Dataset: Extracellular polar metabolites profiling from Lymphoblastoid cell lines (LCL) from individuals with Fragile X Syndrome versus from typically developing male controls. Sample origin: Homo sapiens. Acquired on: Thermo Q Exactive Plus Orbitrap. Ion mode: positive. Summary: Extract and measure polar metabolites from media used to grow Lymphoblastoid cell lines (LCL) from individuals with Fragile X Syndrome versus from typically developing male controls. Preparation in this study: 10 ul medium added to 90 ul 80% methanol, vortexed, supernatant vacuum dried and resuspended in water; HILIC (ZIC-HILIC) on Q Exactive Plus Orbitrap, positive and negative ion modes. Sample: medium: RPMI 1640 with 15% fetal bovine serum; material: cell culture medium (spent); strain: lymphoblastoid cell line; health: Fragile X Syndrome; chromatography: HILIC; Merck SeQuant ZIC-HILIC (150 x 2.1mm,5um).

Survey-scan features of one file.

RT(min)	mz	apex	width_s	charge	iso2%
10.18	88.076	6.9e6	13	-	-
10.23	265.111	4.9e6	29	1	5
10.25	122.071	2.5e6	31	1	-
10.27	74.097	1.3e7	16	-	-
10.27	144.048	1.0e6	31	1	5
10.27	87.092	7.2e5	19	-	-
10.37	74.097	1.2e7	6	-	-
10.37	111.092	1.5e6	36	-	-
10.40	72.081	1.9e6	97	-	-
10.42	88.076	6.2e6	6	-	-
10.42	90.092	5.4e5	51	-	-
10.44	175.144	2.5e6	16	1	-
10.57	88.076	6.6e6	16	-	-
10.57	87.092	7.2e5	26	-	-
10.57	75.100	6.4e5	105	-	-
10.64	203.150	1.2e7	16	1	-
10.71	74.097	1.2e7	6	-	-
10.71	88.076	5.9e6	10	-	-
10.76	74.097	1.3e7	10	-	-
10.76	96.081	1.0e6	47	-	-
10.78	222.116	1.6e6	100	1	5
10.78	140.118	4.0e5	20	1	-
10.88	189.090	8.6e5	16	1	-
10.93	88.076	5.2e6	15	-	-
10.95	74.097	1.1e7	10	-	-
11.03	86.097	4.7e5	69	-	-
11.05	74.097	9.7e6	6	-	-
11.22	87.092	4.8e5	38	-	-
11.25	74.097	9.0e6	6	-	-
11.30	74.097	8.6e6	16	-	-
11.30	116.071	5.4e6	6	-	-
11.32	133.097	4.7e6	6	-	-
11.32	70.066	8.9e5	10	-	-
11.37	88.076	4.5e6	13	-	-
11.37	189.160	4.1e6	16	1	-
11.47	74.097	6.4e6	9	-	-
11.49	70.066	2.8e6	10	1	-
11.49	177.087	2.3e6	17	-	-
11.51	657.234	4.0e5	53	-	-
11.54	116.071	3.2e7	19	1	-
11.54	133.097	2.8e7	17	1	-
11.54	134.100	1.5e6	20	1	-
11.54	155.079	6.7e5	20	1	-
11.56	115.087	1.1e7	19	1	-
11.56	104.107	1.3e6	15	-	-
11.56	97.076	6.4e5	29	1	-
11.59	177.061	8.4e5	23	1	-
11.59	274.092	7.7e5	39	1	-
11.71	74.097	7.7e6	13	-	-
11.78	104.107	1.1e6	6	-	-
11.85	123.040	1.2e6	41	-	-
11.90	74.097	1.0e7	15	-	-
11.95	88.076	5.2e6	7	-	-
11.95	161.128	2.1e6	18	1	-
12.00	115.123	1.5e6	47	-	-
12.05	74.097	1.1e7	12	-	-
12.05	88.076	5.9e6	16	-	-
12.05	104.107	5.9e6	6	1	-
12.05	130.050	4.6e6	6	-	-
12.05	147.076	3.9e6	6	-	-
12.05	132.077	2.6e6	6	1	-
12.05	118.086	2.4e6	6	1	-
12.05	72.081	1.5e6	41	-	-
12.05	84.045	1.3e6	6	-	-
12.05	70.066	8.0e5	44	-	-
12.05	114.066	6.2e5	6	-	-
12.05	132.066	6.0e5	6	-	-
12.05	148.060	5.2e5	6	-	-
12.05	100.112	5.2e5	115	-	-
12.20	160.076	7.3e5	50	1	-
12.27	128.954	5.6e5	72	-	-
12.34	130.086	1.3e6	6	-	-
12.37	74.097	1.2e7	19	1	-
12.44	90.092	5.5e5	56	-	-
12.51	88.076	5.6e6	15	-	-
12.51	72.081	1.4e6	41	-	-
12.51	116.071	1.2e6	20	-	-
12.51	87.092	5.2e5	54	-	-
12.54	84.081	4.4e6	18	1	-
12.54	90.092	5.4e5	25	-	-
12.54	234.077	4.3e5	44	-	-
12.56	191.102	5.9e5	18	1	-
12.59	147.113	1.2e7	16	1	-
12.59	130.086	9.9e6	16	1	-
12.59	129.102	5.1e5	15	1	-
12.61	191.076	6.6e5	19	1	-
12.63	88.076	5.5e6	9	-	-
12.66	123.040	1.2e6	13	-	-
12.71	74.097	1.4e7	22	1	-
12.71	116.071	3.3e6	4	-	-
12.71	104.107	2.5e6	6	1	-
12.71	115.123	1.4e6	12	-	-
12.71	147.076	1.4e6	6	-	-
12.71	118.086	1.3e6	6	1	-
12.71	130.050	1.3e6	6	-	-
12.71	132.077	1.2e6	6	-	-
12.73	88.076	6.1e6	7	-	-
12.80	88.076	5.3e6	12	-	-
12.85	123.040	1.2e6	35	-	-
12.88	158.092	9.0e5	7	-	-
12.90	74.097	1.2e7	13	1	-
12.90	115.123	1.5e6	30	-	-
13.02	72.081	1.2e6	22	-	-
13.02	175.108	4.7e5	23	-	-
13.07	70.066	6.5e5	16	-	-
13.07	87.092	5.4e5	19	-	-
13.09	219.108	4.2e6	20	1	-
13.09	197.101	2.3e6	30	-	-
13.09	130.097	2.0e6	9	1	-
13.09	371.212	1.7e6	19	1	-
13.09	349.230	1.5e6	17	1	-
13.09	386.206	8.5e5	25	1	5
13.09	96.081	6.9e5	20	-	-
13.12	175.119	1.5e8	26	1	-
13.12	74.097	1.2e7	19	1	-
13.12	176.116	2.3e6	26	1	3
13.12	158.092	1.9e6	17	1	-
13.12	157.108	4.1e5	23	-	-
13.14	111.092	9.2e5	61	-	-
13.14	90.092	5.8e5	26	-	-
13.17	87.092	5.6e5	41	-	-
13.24	219.083	8.1e5	35	-	-
13.24	125.071	4.2e5	61	-	-
13.33	88.076	5.5e6	16	-	-
13.41	74.097	1.2e7	15	-	-
13.41	115.123	1.4e6	54	-	-
13.48	112.087	1.0e6	9	-	-
13.55	72.081	1.3e6	93	-	-
13.58	127.098	4.8e5	41	-	-
13.60	88.076	5.5e6	4	-	-
13.60	189.134	1.4e6	23	1	-
13.63	123.040	1.3e6	20	-	-
13.65	70.066	4.9e5	16	-	-
13.68	74.097	1.3e7	23	-	-
13.68	88.076	5.7e6	16	-	-
13.68	112.087	1.2e6	15	-	-
13.68	139.123	4.1e5	72	-	-
13.85	112.087	1.1e6	13	-	-
13.94	74.097	1.2e7	7	-	-
14.02	112.087	9.7e5	9	-	-
14.04	74.097	1.2e7	7	1	-
14.04	70.066	4.3e5	26	-	-
14.09	88.076	5.6e6	12	-	-
14.21	123.040	1.3e6	13	-	-
14.21	125.071	4.4e5	44	-	-
14.28	74.097	1.2e7	22	-	-
14.31	88.076	5.7e6	12	-	-
14.41	123.040	1.2e6	16	-	-
14.53	88.076	5.9e6	18	-	-
14.67	171.149	2.7e6	152	-	-
14.77	74.097	1.4e7	10	-	-
14.77	88.076	6.2e6	16	-	-
14.77	72.081	1.1e6	61	-	-
14.82	128.954	9.7e5	94	-	-
14.85	74.097	1.1e7	6	-	-
14.97	74.097	1.4e7	18	-	-
14.97	88.076	6.2e6	18	-	-
15.19	139.123	4.0e5	60	-	-
15.24	125.071	5.0e5	57	-	-
15.28	171.149	2.8e6	40	-	-
15.31	123.040	1.2e6	63	-	-
15.31	100.112	4.4e5	158	-	-
15.36	125.071	4.8e5	6	-	-
15.50	74.097	1.1e7	6	-	-
15.55	88.076	6.0e6	6	-	-
15.55	125.071	5.3e5	10	-	-
15.60	74.097	1.4e7	9	-	-
15.60	90.092	7.3e5	145	-	-
15.60	100.112	4.5e5	15	-	-
15.70	74.097	1.3e7	10	-	-
15.85	171.149	2.8e6	7	-	-
15.92	72.081	8.6e5	12	-	-
16.04	114.092	1.0e6	280	-	-
16.16	74.097	1.3e7	12	-	-
16.16	171.149	2.9e6	22	-	-
16.24	88.076	6.0e6	7	-	-
16.33	171.149	2.8e6	6	-	-
